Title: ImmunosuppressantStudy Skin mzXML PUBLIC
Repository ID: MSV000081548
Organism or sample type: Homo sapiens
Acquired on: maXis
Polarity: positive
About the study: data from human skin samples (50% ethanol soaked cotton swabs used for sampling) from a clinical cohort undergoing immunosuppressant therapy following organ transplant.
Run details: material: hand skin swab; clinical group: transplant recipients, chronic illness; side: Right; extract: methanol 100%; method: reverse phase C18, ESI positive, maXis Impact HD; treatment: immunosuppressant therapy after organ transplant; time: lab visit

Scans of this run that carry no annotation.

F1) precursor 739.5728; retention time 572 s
* 739.5661  100.0
* 737.5339  14.1
* 587.4713  9.1
* 573.4632  9.4
* 411.3592  16.4
* 383.2138  8.5
* 255.2239  11.1
* 233.1157  10.8
* 193.0845  9.2
* 189.1614  9.1

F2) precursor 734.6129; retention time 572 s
* 732.5514  38.1
* 731.5396  35.1
* 617.4778  17.8
* 309.2746  24.1
* 282.2529  15.1
* 281.2472  24.1
* 267.2316  38.4
* 265.1452  16.7
* 253.2157  100.0
* 107.0834  17.5

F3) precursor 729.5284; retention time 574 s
* 729.5259  100.0
* 727.5128  26.3
* 726.5527  10.3
* 602.5056  9.9
* 419.2396  15.7
* 417.2250  27.0
* 415.2115  11.4
* 403.2465  21.6
* 309.2803  8.8
* 283.2611  10.3

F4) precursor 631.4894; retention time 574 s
* 631.4920  58.9
* 629.4714  28.2
* 472.3829  14.7
* 347.2188  14.9
* 320.1942  31.8
* 319.1880  100.0
* 317.1740  15.7
* 307.1899  14.4
* 301.1739  12.7
* 255.2340  12.9

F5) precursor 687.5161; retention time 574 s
* 687.5165  100.0
* 685.5022  38.7
* 685.4377  21.4
* 404.2508  26.0
* 403.2467  74.0
* 377.2300  55.6
* 373.1949  23.2
* 305.2426  18.7
* 267.2325  46.0
* 253.2184  50.8

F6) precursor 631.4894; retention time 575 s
* 631.4899  35.7
* 629.4777  10.4
* 347.2208  6.6
* 345.2046  10.0
* 320.1939  14.0
* 319.1894  100.0
* 318.1767  6.9
* 317.1715  9.6
* 307.1881  5.5
* 303.1584  8.3

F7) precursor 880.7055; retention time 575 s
* 880.7068  15.2
* 282.2504  29.9
* 281.2480  100.0
* 267.2341  11.1
* 257.2435  5.8
* 254.2198  5.9
* 253.2158  15.9
* 219.2113  12.5
* 217.1984  5.6
* 213.1860  5.5

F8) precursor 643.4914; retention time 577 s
* 643.4905  24.7
* 641.5233  6.3
* 575.4618  5.4
* 359.2217  7.6
* 333.2005  5.4
* 318.1753  10.3
* 317.1722  100.0
* 309.2744  5.9
* 267.2298  12.0
* 253.2163  10.7

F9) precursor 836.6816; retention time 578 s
* 836.6821  18.8
* 282.2509  24.5
* 281.2479  100.0
* 267.2326  9.0
* 253.2171  15.1
* 219.2083  4.9
* 185.1524  4.5
* 177.1139  4.2

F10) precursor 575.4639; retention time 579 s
* 575.4630  32.1
* 284.2705  11.2
* 283.2617  22.0
* 256.2353  12.3
* 255.2304  25.9
* 241.2170  25.9
* 236.1326  26.8
* 235.1314  99.5
* 228.2075  20.9
* 227.2008  100.0

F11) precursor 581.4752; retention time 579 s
* 581.4746  100.0
* 435.0986  3.0
* 279.1132  3.2
* 279.0874  2.7
* 262.2504  2.7
* 228.2011  4.0
* 207.1048  5.2
* 185.9021  2.7
* 115.0788  3.4
* 107.0874  4.2

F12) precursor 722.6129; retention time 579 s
* 722.6183  6.5
* 283.2644  9.3
* 256.2366  18.1
* 255.2321  100.0
* 241.2167  6.0
* 227.2017  12.6

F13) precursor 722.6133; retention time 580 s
* 722.6130  7.0
* 284.2658  4.2
* 283.2643  12.4
* 256.2367  15.7
* 255.2320  100.0
* 241.2200  6.4
* 227.2010  16.9

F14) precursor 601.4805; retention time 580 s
* 601.4772  33.6
* 599.4675  7.0
* 343.2271  9.4
* 289.1747  10.1
* 283.2563  8.0
* 267.2330  8.6
* 262.1515  14.0
* 261.1464  100.0
* 186.0296  6.2
* 145.1017  5.9

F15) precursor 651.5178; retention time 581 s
* 651.5189  100.0
* 649.5289  14.5
* 649.5054  12.7
* 648.4980  16.1
* 309.2868  11.5
* 255.2331  11.5
* 208.1292  9.7
* 176.1208  10.8
* 171.1221  10.6
* 151.1130  10.4

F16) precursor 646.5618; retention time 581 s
* 644.4994  33.5
* 643.4953  37.5
* 362.2404  23.5
* 362.2075  17.7
* 361.2373  85.0
* 318.1757  52.2
* 317.1722  100.0
* 307.2638  14.5
* 267.2299  15.3
* 253.2177  33.0

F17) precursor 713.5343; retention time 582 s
* 713.5334  82.9
* 711.5161  20.0
* 710.5953  14.4
* 431.2480  13.2
* 429.2619  25.9
* 403.2433  16.3
* 402.2341  25.9
* 401.2315  100.0
* 399.2143  15.9
* 317.1771  14.1

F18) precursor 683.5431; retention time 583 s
* 683.5443  100.0
* 681.5038  1.9
* 403.2438  3.4
* 399.2178  3.7
* 385.2384  2.1
* 345.2066  1.9
* 257.2367  1.8
* 256.2344  3.2
* 255.2329  3.2
* 175.1342  3.4

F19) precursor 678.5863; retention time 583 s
* 283.2641  6.2
* 256.2360  17.9
* 255.2321  100.0
* 241.2153  5.4
* 227.2011  15.4

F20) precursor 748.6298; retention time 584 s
* 748.6252  9.3
* 745.5484  6.1
* 282.2513  22.7
* 281.2477  100.0
* 267.2307  18.7
* 253.2156  20.5
* 219.2120  5.3
* 135.1182  5.8
* 121.1002  6.3
* 111.0806  7.2

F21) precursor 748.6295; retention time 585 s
* 748.6276  6.5
* 283.2544  4.2
* 282.2511  20.2
* 281.2476  100.0
* 267.2330  15.1
* 253.2169  14.0
* 219.2114  6.2
* 135.1165  4.0
* 133.0854  4.3
* 111.0818  4.1

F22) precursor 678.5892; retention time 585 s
* 676.5150  18.9
* 675.5187  45.2
* 495.2650  19.9
* 283.2666  19.9
* 256.2379  17.2
* 255.2326  100.0
* 255.1960  16.0
* 227.2001  29.2
* 151.1162  16.0
* 133.0816  20.4

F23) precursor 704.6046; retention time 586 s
* 702.5268  6.9
* 701.5280  11.5
* 391.2478  12.4
* 377.2352  8.0
* 309.2761  11.5
* 282.2514  22.4
* 281.2475  100.0
* 267.2361  7.6
* 254.2217  7.3
* 253.2168  10.4

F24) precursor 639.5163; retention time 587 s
* 639.5164  100.0
* 485.3940  2.8
* 329.2052  3.1
* 283.2694  2.2
* 257.2456  2.1
* 256.2340  3.9
* 179.0691  2.2
* 139.1100  3.0
* 127.1088  2.3
* 109.0665  3.1

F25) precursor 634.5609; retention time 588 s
* 347.2198  4.6
* 319.1871  5.4
* 283.2651  7.6
* 269.2499  4.6
* 256.2360  20.0
* 255.2320  100.0
* 241.2150  4.7
* 228.2050  4.0
* 227.2005  22.5

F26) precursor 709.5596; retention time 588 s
* 709.5594  100.0
* 401.2291  5.6
* 361.2381  1.9
* 283.2524  2.6
* 282.2507  3.8
* 281.2454  3.7
* 279.1615  1.6
* 267.1626  2.5
* 233.1559  1.9
* 151.1125  1.7

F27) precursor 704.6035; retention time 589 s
* 391.2436  7.4
* 282.2517  17.9
* 281.2484  100.0
* 267.2332  14.6
* 254.2170  4.0
* 253.2172  20.7
* 237.2206  5.2
* 219.2117  10.1

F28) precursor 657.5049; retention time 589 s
* 657.5071  39.6
* 655.4979  6.0
* 654.5379  6.9
* 587.4537  5.5
* 373.2343  6.6
* 361.2355  15.4
* 345.2050  6.8
* 318.1772  14.6
* 317.1720  100.0
* 281.2491  12.3

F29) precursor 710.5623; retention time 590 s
* 710.5624  100.0
* 402.2369  6.8
* 401.2301  79.9
* 399.2137  9.1
* 361.2361  13.5
* 297.1705  10.3
* 251.1629  7.1
* 223.1327  10.1
* 209.1173  10.2
* 153.0900  9.6

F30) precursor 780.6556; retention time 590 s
* 780.6541  11.9
* 283.2627  8.3
* 270.2504  10.2
* 269.2477  60.2
* 256.2359  24.9
* 255.2322  100.0
* 241.2146  7.7
* 227.2014  11.2
* 133.0863  4.7
